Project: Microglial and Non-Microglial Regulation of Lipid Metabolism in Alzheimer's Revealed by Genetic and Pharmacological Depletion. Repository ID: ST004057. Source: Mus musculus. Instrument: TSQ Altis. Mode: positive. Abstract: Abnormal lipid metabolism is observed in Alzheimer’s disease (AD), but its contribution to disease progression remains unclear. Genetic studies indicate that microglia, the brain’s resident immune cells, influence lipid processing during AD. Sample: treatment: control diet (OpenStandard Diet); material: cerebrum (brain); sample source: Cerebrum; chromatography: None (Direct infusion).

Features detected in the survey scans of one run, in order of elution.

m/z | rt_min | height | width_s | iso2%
822.2 | 6.00 | 2.8e5 | 8 | -
702.3 | 6.00 | 1.9e5 | 6 | -
926.5 | 6.00 | 1.5e5 | 6 | -
710.2 | 6.01 | 2.1e5 | 9 | -
664.8 | 6.01 | 1.5e5 | 7 | -
953.9 | 6.03 | 2.7e5 | 18 | -
721.2 | 6.03 | 2.6e5 | 8 | -
622.4 | 6.03 | 2.4e5 | 307 | -
639.1 | 6.03 | 1.9e5 | 7 | -
655.1 | 6.03 | 1.8e5 | 10 | -
968.6 | 6.03 | 1.8e5 | 13 | -
875.8 | 6.04 | 2.7e5 | 18 | -
635.2 | 6.05 | 2.9e5 | 14 | -
621.4 | 6.07 | 3.7e5 | 87 | -
651.3 | 6.07 | 3.0e5 | 17 | -
922.4 | 6.07 | 2.6e5 | 9 | -
713.0 | 6.07 | 2.3e5 | 10 | -
934.0 | 6.07 | 1.7e5 | 17 | -
986.2 | 6.07 | 1.7e5 | 11 | -
904.0 | 6.08 | 2.5e5 | 12 | -
971.8 | 6.08 | 2.3e5 | 25 | -
992.1 | 6.08 | 2.2e5 | 18 | -
991.3 | 6.08 | 2.0e5 | 25 | -
973.3 | 6.08 | 1.6e5 | 14 | -
825.7 | 6.09 | 6.3e5 | 337 | -
966.5 | 6.09 | 1.9e5 | 7 | -
924.2 | 6.09 | 1.8e5 | 10 | -
919.7 | 6.11 | 2.6e5 | 31 | -
650.0 | 6.11 | 2.3e5 | 7 | -
998.9 | 6.11 | 2.1e5 | 22 | -
953.5 | 6.12 | 2.1e5 | 11 | -
997.5 | 6.13 | 2.1e5 | 14 | -
608.4 | 6.13 | 1.7e5 | 43 | -
853.5 | 6.15 | 4.9e5 | 6 | -
707.0 | 6.15 | 3.2e5 | 5 | -
642.5 | 6.15 | 2.3e5 | 30 | -
995.3 | 6.15 | 1.9e5 | 10 | -
985.3 | 6.15 | 1.8e5 | 44 | -
902.2 | 6.15 | 1.6e5 | 5 | -
977.2 | 6.15 | 1.6e5 | 6 | -
910.0 | 6.16 | 2.9e5 | 10 | -
920.7 | 6.16 | 2.4e5 | 67 | -
970.8 | 6.16 | 2.2e5 | 41 | -
907.6 | 6.17 | 3.5e5 | 22 | -
945.8 | 6.17 | 2.7e5 | 26 | -
672.4 | 6.17 | 2.7e5 | 17 | -
905.4 | 6.17 | 2.5e5 | 16 | -
620.8 | 6.17 | 2.0e5 | 6 | -
919.4 | 6.17 | 1.9e5 | 10 | -
652.9 | 6.17 | 1.8e5 | 14 | -
980.4 | 6.17 | 1.8e5 | 29 | -
982.2 | 6.17 | 1.7e5 | 19 | -
674.5 | 6.19 | 4.8e5 | 18 | -
936.8 | 6.19 | 3.3e5 | 85 | -
968.9 | 6.19 | 2.3e5 | 37 | -
637.1 | 6.19 | 1.8e5 | 8 | -
966.8 | 6.20 | 3.1e5 | 34 | -
991.6 | 6.20 | 2.1e5 | 8 | -
928.8 | 6.21 | 2.5e5 | 64 | -
994.2 | 6.21 | 2.5e5 | 7 | -
996.9 | 6.21 | 2.2e5 | 22 | -
998.5 | 6.21 | 2.1e5 | 10 | -
972.5 | 6.21 | 1.7e5 | 16 | -
849.6 | 6.23 | 5.4e5 | 345 | -
947.9 | 6.23 | 2.3e5 | 17 | -
930.8 | 6.23 | 2.2e5 | 14 | -
979.7 | 6.23 | 2.2e5 | 29 | -
665.7 | 6.24 | 3.0e5 | 4 | -
945.2 | 6.24 | 2.0e5 | 3 | -
966.6 | 6.24 | 1.8e5 | 7 | -
780.4 | 6.25 | 6.7e5 | 9 | -
623.5 | 6.25 | 4.3e5 | 22 | -
624.6 | 6.25 | 3.6e5 | 30 | -
943.4 | 6.25 | 2.2e5 | 12 | -
959.2 | 6.25 | 2.0e5 | 5 | -
969.5 | 6.25 | 2.0e5 | 5 | -
937.2 | 6.25 | 1.9e5 | 9 | -
965.9 | 6.27 | 2.2e5 | 25 | -
994.8 | 6.27 | 2.0e5 | 13 | -
964.9 | 6.27 | 2.0e5 | 4 | -
673.4 | 6.28 | 5.2e5 | 104 | -
690.9 | 6.28 | 2.2e5 | 6 | -
982.2 | 6.28 | 2.1e5 | 8 | -
925.6 | 6.28 | 2.0e5 | 6 | -
963.5 | 6.29 | 2.4e5 | 6 | -
902.2 | 6.29 | 2.0e5 | 8 | -
947.6 | 6.29 | 1.9e5 | 33 | -
717.7 | 6.31 | 3.5e5 | 3 | -
859.9 | 6.31 | 3.2e5 | 7 | -
637.0 | 6.31 | 2.5e5 | 6 | -
949.7 | 6.31 | 2.0e5 | 71 | -
667.0 | 6.31 | 1.7e5 | 17 | -
657.8 | 6.32 | 3.4e5 | 5 | -
919.7 | 6.32 | 2.4e5 | 3 | -
665.0 | 6.32 | 2.3e5 | 7 | -
747.0 | 6.33 | 3.3e5 | 4 | -
611.0 | 6.33 | 2.4e5 | 15 | -
929.4 | 6.33 | 1.8e5 | 6 | -
961.9 | 6.35 | 2.7e5 | 18 | -
923.8 | 6.35 | 2.6e5 | 26 | -
